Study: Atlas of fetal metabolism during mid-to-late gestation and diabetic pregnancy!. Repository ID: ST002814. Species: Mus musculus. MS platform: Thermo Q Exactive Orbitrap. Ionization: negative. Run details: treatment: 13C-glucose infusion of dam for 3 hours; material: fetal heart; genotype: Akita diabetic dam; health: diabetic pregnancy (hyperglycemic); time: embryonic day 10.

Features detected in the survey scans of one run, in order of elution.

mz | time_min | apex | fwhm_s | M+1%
200.0602 | 4.28 | 3.5e4 | 19 | -
450.1269 | 4.28 | 3.1e4 | 22 | -
193.0610 | 4.28 | 2.9e4 | 12 | -
257.1026 | 4.28 | 2.8e4 | 66 | -
337.0569 | 4.28 | 2.7e4 | 19 | -
168.0292 | 4.28 | 2.6e4 | 28 | -
72.9917 | 4.28 | 2.6e4 | 65 | -
275.0689 | 4.28 | 2.3e4 | 28 | -
185.1538 | 4.28 | 2.2e4 | 69 | -
172.9568 | 4.33 | 1.7e5 | 107 | -
92.0422 | 4.33 | 1.4e5 | 28 | -
261.0215 | 4.33 | 8.1e4 | 31 | -
189.0558 | 4.33 | 8.1e4 | 22 | -
135.0814 | 4.33 | 7.8e4 | 28 | -
317.0165 | 4.33 | 7.5e4 | 43 | -
162.0760 | 4.33 | 7.4e4 | 34 | -
213.1124 | 4.33 | 7.3e4 | 50 | -
92.0565 | 4.33 | 7.2e4 | 34 | -
115.0193 | 4.33 | 4.6e4 | 28 | -
182.9964 | 4.33 | 4.6e4 | 113 | -
150.0218 | 4.33 | 4.3e4 | 34 | -
215.0462 | 4.33 | 3.9e4 | 94 | -
242.1030 | 4.33 | 3.4e4 | 117 | -
239.1126 | 4.33 | 3.3e4 | 44 | -
174.0397 | 4.33 | 3.2e4 | 93 | -
259.1546 | 4.33 | 2.9e4 | 47 | -
160.0652 | 4.33 | 2.3e4 | 19 | -
89.0349 | 4.38 | 1.6e5 | 41 | -
137.0231 | 4.38 | 1.4e5 | 34 | -
178.0533 | 4.38 | 9.4e4 | 25 | -
92.0096 | 4.38 | 8.2e4 | 22 | -
126.0296 | 4.38 | 7.9e4 | 31 | -
135.0300 | 4.38 | 7.8e4 | 59 | -
162.0218 | 4.38 | 7.5e4 | 31 | -
382.0526 | 4.38 | 6.5e4 | 34 | -
159.0287 | 4.38 | 6.4e4 | 31 | -
236.0930 | 4.38 | 5.6e4 | 28 | -
177.0214 | 4.38 | 5.5e4 | 28 | -
139.0058 | 4.38 | 4.8e4 | 94 | -
170.1003 | 4.38 | 4.6e4 | 56 | -
